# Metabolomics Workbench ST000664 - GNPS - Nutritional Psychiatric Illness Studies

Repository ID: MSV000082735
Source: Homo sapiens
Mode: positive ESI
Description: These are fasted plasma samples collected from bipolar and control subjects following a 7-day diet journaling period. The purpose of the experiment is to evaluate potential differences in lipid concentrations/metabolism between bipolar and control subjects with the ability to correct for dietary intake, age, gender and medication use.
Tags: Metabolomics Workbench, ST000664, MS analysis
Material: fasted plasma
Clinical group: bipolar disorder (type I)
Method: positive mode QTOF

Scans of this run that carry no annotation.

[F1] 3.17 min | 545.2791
91.056(57)
165.034(45)
183.041(178)
229.003(379)
272.058(80)
379.108(105)
435.170(999)
545.279(410)

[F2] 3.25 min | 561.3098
217.017(999)
367.283(130)
561.313(274)

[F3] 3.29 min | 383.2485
323.226(999)
341.234(173)
383.252(148)

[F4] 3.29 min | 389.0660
116.968(299)
134.979(44)
195.035(999)
329.242(63)
371.055(183)
389.064(61)

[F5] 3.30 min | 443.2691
309.209(314)
323.225(999)
327.222(58)
341.235(165)
383.247(225)
443.266(345)

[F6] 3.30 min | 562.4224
104.106(62)
184.074(30)
217.017(529)
218.019(137)
309.219(23)
368.282(36)
560.676(30)
562.424(999)

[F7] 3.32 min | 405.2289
59.062(48)
121.094(26)
195.035(82)
217.026(46)
323.228(363)
327.960(42)
341.242(43)
364.251(82)
370.298(23)
405.228(999)

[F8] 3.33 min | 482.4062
89.061(67)
133.084(185)
177.112(195)
239.142(85)
281.052(55)
283.049(92)
283.174(946)
341.233(81)
367.284(168)
381.267(43)
400.232(66)
441.181(92)
465.383(325)
482.401(999)

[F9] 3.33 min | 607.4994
59.065(42)
323.225(999)
341.237(281)
367.273(44)
547.251(80)
549.344(40)
607.495(777)

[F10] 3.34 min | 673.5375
329.242(999)
367.280(201)
389.265(40)
613.494(61)
631.514(50)
673.532(702)

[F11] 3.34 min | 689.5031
405.230(126)
615.465(95)
629.474(999)
689.506(266)

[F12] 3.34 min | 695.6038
59.063(184)
217.017(323)
329.237(48)
350.305(115)
351.308(999)
411.036(574)
411.049(189)
501.395(98)
580.528(495)
635.459(845)
695.602(277)

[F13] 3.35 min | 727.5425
309.210(120)
323.224(211)
327.219(48)
341.236(50)
383.250(124)
443.269(196)
607.495(252)
667.513(999)
727.541(90)

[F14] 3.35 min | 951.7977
309.206(50)
323.230(77)
383.247(62)
607.492(185)
667.513(999)
685.515(52)
891.751(79)

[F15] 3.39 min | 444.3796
59.063(840)
310.212(39)
323.227(57)
324.229(183)
342.239(36)
384.252(53)
444.380(999)

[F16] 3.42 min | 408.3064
81.020(106)
122.054(44)
136.078(90)
149.021(469)
150.089(76)
167.035(136)
178.119(80)
192.132(70)
195.122(114)
206.154(84)
220.171(77)
221.174(972)
248.162(108)
250.176(999)
266.172(270)
294.168(49)
307.253(53)
362.295(169)
391.284(253)
391.339(169)
408.312(803)

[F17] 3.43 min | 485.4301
59.066(36)
100.112(259)
195.038(88)
323.228(114)
324.231(361)
342.240(195)
383.255(62)
384.250(155)
384.266(362)
425.060(65)
425.089(130)
441.167(100)
485.429(999)

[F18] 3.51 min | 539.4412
59.063(313)
149.020(29)
195.036(94)
323.220(29)
323.238(57)
479.274(70)
504.428(36)
522.431(54)
539.437(999)

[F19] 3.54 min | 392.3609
59.063(264)
71.087(56)
113.059(45)
113.134(46)
149.023(999)
150.027(448)
167.034(173)
168.040(77)
262.153(48)
271.943(59)
279.159(48)
280.161(101)
333.277(43)
392.361(208)

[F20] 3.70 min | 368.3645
59.062(999)
221.084(47)
310.043(43)
333.205(72)
368.360(231)

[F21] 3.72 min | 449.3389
59.063(999)
195.035(79)
279.232(70)
449.345(713)

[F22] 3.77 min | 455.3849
59.062(860)
149.028(206)
150.025(264)
195.040(98)
232.876(71)
232.992(142)
261.107(179)
261.128(188)
291.018(278)
292.018(80)
335.042(43)
335.275(43)
337.244(300)
351.055(131)
394.998(46)
397.321(999)
414.272(427)
420.394(382)
437.301(146)
438.339(293)
438.385(49)

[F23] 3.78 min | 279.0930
95.005(23)
98.975(462)
149.024(494)
158.997(233)
159.032(96)
173.048(75)
177.008(58)
177.048(23)
201.046(512)
205.087(25)
219.021(50)
219.055(103)
237.027(24)
279.096(999)

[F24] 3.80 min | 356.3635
59.062(999)
161.092(200)
176.118(67)
249.186(155)
321.297(68)
339.189(52)
339.313(180)
356.361(581)

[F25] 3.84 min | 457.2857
232.987(67)
289.095(98)
314.984(94)
323.227(389)
337.244(188)
341.230(111)
345.166(354)
396.988(168)
397.273(198)
401.226(886)
457.291(999)

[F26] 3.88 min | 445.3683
59.062(107)
83.085(79)
133.078(27)
137.128(54)
147.023(109)
147.120(42)
165.028(60)
167.070(327)
220.903(17)
223.055(69)
231.138(18)
262.952(19)
280.986(58)
287.026(79)
296.991(80)
328.912(21)
340.883(21)
341.005(21)
341.024(64)
361.091(182)
387.106(69)
410.431(71)
417.149(190)
417.179(47)
427.361(354)
428.312(96)
428.348(96)
445.364(999)

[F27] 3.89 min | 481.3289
169.025(52)
195.036(58)
327.289(999)
421.270(97)
446.374(131)
463.306(85)
464.141(43)
481.329(183)

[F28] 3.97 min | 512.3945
125.059(64)
155.068(67)
177.126(49)
315.308(58)
317.318(79)
323.331(112)
333.317(117)
335.332(123)
347.337(49)
361.346(82)
363.332(88)
379.357(426)
381.337(109)
389.345(171)
391.352(73)
403.364(89)
407.350(247)
417.333(92)
421.368(882)
431.353(137)
433.357(50)
435.347(56)
449.366(380)
459.345(98)
467.368(517)
477.354(517)
495.370(617)
512.400(999)

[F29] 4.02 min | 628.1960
207.032(78)
223.063(255)
266.999(183)
281.051(207)
297.082(77)
341.018(182)
355.069(970)
371.101(999)
429.088(176)
445.121(309)
593.160(72)
611.167(45)
628.193(558)

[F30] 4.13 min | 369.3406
59.062(260)
85.065(146)
121.100(60)
324.327(999)
327.071(148)

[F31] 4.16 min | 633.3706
184.077(82)
195.036(999)
299.134(86)
573.419(58)
633.377(258)

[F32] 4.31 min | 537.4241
59.063(230)
195.037(48)
281.055(31)
282.049(20)
479.373(15)
537.428(999)

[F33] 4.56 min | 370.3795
59.063(999)
60.065(81)
109.098(55)
148.892(64)
149.017(64)
183.171(71)
195.035(91)
227.125(158)
232.980(50)
292.992(134)
312.337(92)
312.352(92)
317.336(47)
325.323(330)
328.085(95)
335.270(48)
338.344(144)
352.044(196)
352.243(147)
353.262(98)
353.335(246)
370.377(767)

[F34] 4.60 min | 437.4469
83.087(59)
100.113(999)
375.267(49)
377.293(373)
419.334(52)
437.447(337)

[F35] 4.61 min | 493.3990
59.063(582)
238.999(31)
370.020(31)
377.297(23)
395.309(32)
433.024(64)
476.299(235)
493.400(999)

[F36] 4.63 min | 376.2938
57.080(81)
116.968(43)
181.166(18)
256.961(227)
267.265(175)
316.002(24)
316.014(48)
341.194(99)
341.298(74)
341.312(111)
359.263(25)
359.310(228)
374.273(129)
376.291(999)

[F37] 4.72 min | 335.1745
57.074(21)
59.063(25)
131.086(22)
142.082(23)
149.024(32)
155.082(32)
159.084(66)
171.120(26)
193.037(36)
196.904(27)
197.131(37)
213.165(44)
214.960(29)
222.904(39)
223.054(198)
227.183(39)
232.979(50)
239.103(20)
243.172(213)
249.901(41)
266.105(21)
271.206(452)
277.140(54)
279.109(72)
279.118(51)
281.124(22)
283.144(40)
335.177(999)

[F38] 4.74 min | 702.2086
73.050(39)
223.066(245)
266.999(143)
281.053(193)
297.084(138)
341.022(384)
355.073(951)
359.035(117)
371.099(802)
429.090(590)
445.100(46)
445.123(626)
643.301(259)
644.297(144)
667.156(112)
667.186(153)
702.214(999)

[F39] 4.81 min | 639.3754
223.053(69)
224.057(42)
271.208(53)
272.211(68)
279.117(82)
280.120(69)
335.179(87)
336.183(110)
453.125(93)
454.129(128)
509.187(209)
510.190(336)
565.250(105)
566.252(404)
621.312(68)
622.313(999)
623.949(43)

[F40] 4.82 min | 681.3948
59.063(87)
279.115(43)
335.179(56)
453.123(79)
509.186(324)
565.246(228)
621.311(999)
622.313(54)

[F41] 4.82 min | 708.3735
88.076(106)
184.074(8)
453.124(13)
509.179(11)
565.250(11)
621.313(112)
708.378(999)

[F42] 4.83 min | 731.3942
111.092(999)
184.083(42)
643.293(363)
713.458(123)
713.488(92)
731.386(813)

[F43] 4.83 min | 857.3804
195.036(265)
237.083(999)
857.385(459)

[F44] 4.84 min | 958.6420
509.184(82)
565.246(101)
621.309(999)
958.641(420)

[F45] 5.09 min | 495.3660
125.059(108)
153.056(240)
169.048(53)
363.319(42)
419.352(999)
435.354(45)
495.371(719)

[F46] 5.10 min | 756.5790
147.116(58)
149.132(42)
175.145(63)
184.072(331)
215.179(56)
325.283(185)
435.393(100)
545.505(999)
678.342(57)
696.379(51)
697.455(51)
739.535(45)

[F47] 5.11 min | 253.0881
59.063(321)
116.968(540)
134.979(58)
195.036(999)
253.090(127)

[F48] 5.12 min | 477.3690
59.063(999)
157.013(82)
195.041(183)
305.032(153)
335.163(160)
399.330(44)
417.169(134)
477.367(730)

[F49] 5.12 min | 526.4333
89.060(225)
133.085(128)
327.204(430)
485.358(505)
509.417(111)
526.427(999)

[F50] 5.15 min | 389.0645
116.968(306)
134.978(42)
195.036(999)
329.005(41)
371.055(222)

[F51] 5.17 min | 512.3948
97.029(135)
121.101(80)
125.059(153)
163.073(70)
177.092(73)
323.338(98)
327.199(297)
347.259(170)
373.323(70)
375.319(512)
375.335(247)
379.360(213)
381.320(320)
381.354(142)
389.341(346)
391.359(430)
399.318(146)
407.349(811)
409.330(295)
417.318(149)
417.339(346)
421.348(112)
421.368(187)
435.324(114)
435.341(437)
435.364(247)
449.357(573)
495.376(999)
